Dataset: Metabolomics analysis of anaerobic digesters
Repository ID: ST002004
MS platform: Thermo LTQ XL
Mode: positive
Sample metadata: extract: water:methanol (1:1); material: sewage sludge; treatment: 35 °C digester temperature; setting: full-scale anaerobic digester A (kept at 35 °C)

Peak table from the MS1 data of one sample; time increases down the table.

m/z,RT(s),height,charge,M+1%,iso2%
453.361,350,2.1e4,-,-,-
103.955,350,1.8e4,-,-,-
96.921,350,1.5e4,-,-,-
250.080,351,1.2e4,-,-,-
322.847,352,1.2e4,-,-,-
104.992,353,4.7e4,-,-,-
325.071,353,1.0e4,-,-,-
64.015,354,4.0e5,-,-,-
453.327,354,2.3e4,-,-,-
254.175,355,3.3e4,-,-,-
453.329,355,2.7e4,1,26,-
120.966,355,2.1e4,-,-,-
245.096,355,2.0e4,-,-,-
105.042,355,1.5e4,-,-,-
471.183,355,9.6e3,-,-,-
453.357,356,2.6e4,-,-,-
190.012,356,1.5e4,-,-,-
83.060,356,1.5e4,-,-,-
205.874,356,1.2e4,-,-,-
200.902,357,1.5e4,-,-,-
453.364,357,1.5e4,-,-,-
453.317,357,1.3e4,-,-,-
279.159,357,1.1e4,-,-,-
451.193,357,9.6e3,-,-,-
151.096,357,8.9e3,-,-,-
306.060,358,7.3e4,1,15,-
290.085,358,2.0e4,-,-,-
475.340,358,1.6e4,-,-,-
511.188,358,1.0e4,-,-,-
499.404,358,9.5e3,-,-,-
286.120,359,2.0e4,-,-,-
512.399,359,1.9e4,-,-,-
470.369,359,1.0e4,-,-,-
491.298,359,3.5e5,1,31,6
136.940,359,1.2e4,-,-,-
435.326,359,9.5e3,-,-,-
404.249,359,8.9e3,-,-,-
64.015,360,3.8e5,-,-,-
104.992,360,3.0e4,-,-,-
497.235,360,2.8e4,-,-,-
498.400,360,2.5e4,-,-,-
477.309,360,1.9e4,-,-,-
526.430,360,1.4e4,-,-,-
124.087,360,1.0e4,-,-,-
479.275,361,1.0e4,-,-,-
282.048,362,2.1e4,-,-,-
475.313,362,1.4e4,-,-,-
103.955,362,1.2e4,-,-,-
96.921,363,1.3e4,-,-,-
476.306,364,9.3e4,-,-,-
112.895,364,1.9e4,-,-,-
459.350,364,1.5e4,-,-,-
511.395,365,7.2e4,-,-,-
326.378,365,5.7e4,1,25,-
388.254,365,1.2e4,-,-,-
207.159,365,8.7e3,-,-,-
360.222,366,4.8e4,1,21,-
287.313,366,9.6e3,-,-,-
137.045,366,8.8e3,-,-,-
60.044,367,2.7e5,-,-,-
381.152,367,2.5e4,-,-,-
546.398,367,1.9e4,1,44,-
453.332,367,1.9e4,-,-,-
269.080,367,1.2e4,-,-,-
394.352,367,9.7e3,-,-,-
195.122,368,9.7e3,-,-,-
60.044,368,2.8e5,-,-,-
113.070,368,1.4e4,-,-,-
83.060,369,1.9e4,-,-,-
79.989,370,2.8e5,-,-,-
342.212,371,7.9e4,1,18,-
244.092,372,2.2e5,-,-,-
123.091,372,7.7e4,-,-,-
407.205,372,2.4e4,-,-,-
286.310,372,2.2e4,-,-,-
288.253,372,1.7e4,-,-,-
365.178,372,1.2e4,-,-,-
487.177,372,1.1e4,-,-,-
266.074,372,9.7e3,-,-,-
356.388,372,9.5e3,-,-,-
270.315,373,6.1e4,1,19,-
287.116,373,4.1e4,-,-,-
363.141,373,3.0e4,-,-,-
124.086,373,1.8e4,-,-,-
331.008,373,1.0e4,-,-,-
525.287,373,9.9e3,-,-,-
332.331,374,2.2e4,-,-,-
111.066,374,1.8e4,-,-,-
302.268,374,1.1e4,-,-,-
302.305,375,6.8e4,1,21,-
474.290,375,3.4e4,-,-,-
165.109,375,2.7e4,-,-,-
495.219,375,1.6e4,-,-,-
176.139,375,1.3e4,-,-,-
59.061,375,1.0e4,-,-,-
83.060,376,1.8e4,-,-,-
101.071,377,2.8e5,-,-,-
406.202,377,7.5e4,-,-,-
513.229,377,1.6e4,-,-,-
408.332,377,1.1e4,-,-,-
304.299,377,1.6e5,1,21,-
347.167,377,1.3e4,-,-,-
288.289,377,1.2e4,-,-,-
218.211,377,9.6e3,-,-,-
105.042,377,9.0e3,-,-,-
274.257,381,4.5e4,-,-,-
83.060,381,1.4e4,-,-,-
274.266,382,1.4e5,-,-,-
274.259,382,6.8e4,-,-,-
274.250,382,3.1e4,-,-,-
79.989,383,1.7e5,-,-,-
274.209,383,4.4e4,-,-,-
274.339,383,3.7e4,-,-,-
274.281,384,1.7e5,1,17,-
275.145,384,1.1e4,-,-,-
275.270,385,4.9e4,-,-,-
118.086,385,2.2e4,-,-,-
212.118,385,1.7e4,-,-,-
194.649,385,8.7e3,-,-,-
300.289,386,1.6e5,1,17,-
275.331,386,1.0e4,-,-,-
113.153,386,9.4e3,-,-,-
520.331,386,1.0e5,-,-,-
358.343,386,4.0e4,-,-,-
541.261,386,3.7e4,-,-,-
256.257,386,1.5e4,-,-,-
60.063,386,1.1e4,-,-,-
111.066,386,1.1e4,-,-,-
81.044,386,1.0e4,-,-,-
274.267,387,1.5e5,-,-,-
274.292,387,4.1e4,-,-,-
274.302,387,2.8e4,-,-,-
274.244,387,2.6e4,-,-,-
96.921,387,9.4e3,-,-,-
114.091,388,1.2e4,-,-,-
438.379,388,1.1e4,-,-,-
277.281,388,1.0e4,-,-,-
274.286,389,7.3e4,-,-,-
274.294,389,3.6e4,-,-,-
274.247,389,2.9e4,-,-,-
274.303,389,2.8e4,-,-,-
275.284,389,2.7e4,-,-,-
274.235,389,1.6e4,-,-,-
274.328,389,1.2e4,-,-,-
368.425,390,4.9e4,-,-,-
274.253,390,3.1e4,-,-,-
274.209,390,3.1e4,-,-,-
391.353,390,1.9e4,-,-,-
274.333,390,1.6e4,-,-,-
274.288,391,6.7e4,-,-,-
286.273,391,5.0e4,1,29,-
274.295,391,4.5e4,-,-,-
285.102,391,1.5e4,-,-,-
274.214,391,1.2e4,-,-,-
518.316,392,3.2e4,-,-,-
318.279,392,2.8e4,-,-,-
322.055,392,2.5e4,-,-,-
274.311,392,1.8e4,-,-,-
306.080,392,1.1e4,-,-,-
256.257,392,1.1e4,-,-,-
101.071,393,3.4e5,-,-,-
272.258,393,1.9e5,1,13,-
123.091,393,8.1e4,-,-,-
369.428,393,1.1e4,-,-,-
330.311,394,4.5e4,-,-,-
274.297,394,3.1e4,-,-,-
274.246,394,1.8e4,-,-,-
284.098,394,1.7e5,-,-,-
275.271,394,5.3e4,-,-,-
521.335,394,2.4e4,-,-,-
112.888,394,1.7e4,-,-,-
146.094,394,9.5e3,-,-,-
614.948,395,2.0e4,2,66,-
312.362,395,9.8e3,-,-,-
112.624,395,9.6e3,-,-,-
258.242,396,3.5e5,1,15,-
286.118,396,1.8e4,-,-,-
275.266,396,1.0e4,-,-,-
316.295,397,2.5e4,-,-,-
381.152,397,9.8e3,-,-,-
246.242,398,1.1e5,1,17,-
672.490,398,1.6e4,1,54,-
614.447,399,4.1e4,-,-,-
556.405,399,4.0e4,2,73,-
536.326,399,3.3e4,1,30,-
274.308,399,1.3e4,-,-,-
242.284,400,1.3e5,1,14,-
274.281,400,7.3e4,1,18,-
585.425,400,4.4e4,2,77,-
498.363,400,3.2e4,-,-,-
643.468,400,2.5e4,2,84,-
284.331,400,2.1e4,-,-,-
557.256,400,1.5e4,-,-,-
528.387,400,1.2e4,-,-,-
672.992,401,1.3e4,2,67,-
539.246,401,1.2e4,-,-,-
537.849,401,1.1e4,2,64,-
274.304,402,1.1e4,-,-,-
274.267,402,7.6e4,-,-,-
498.865,402,1.6e4,-,-,-
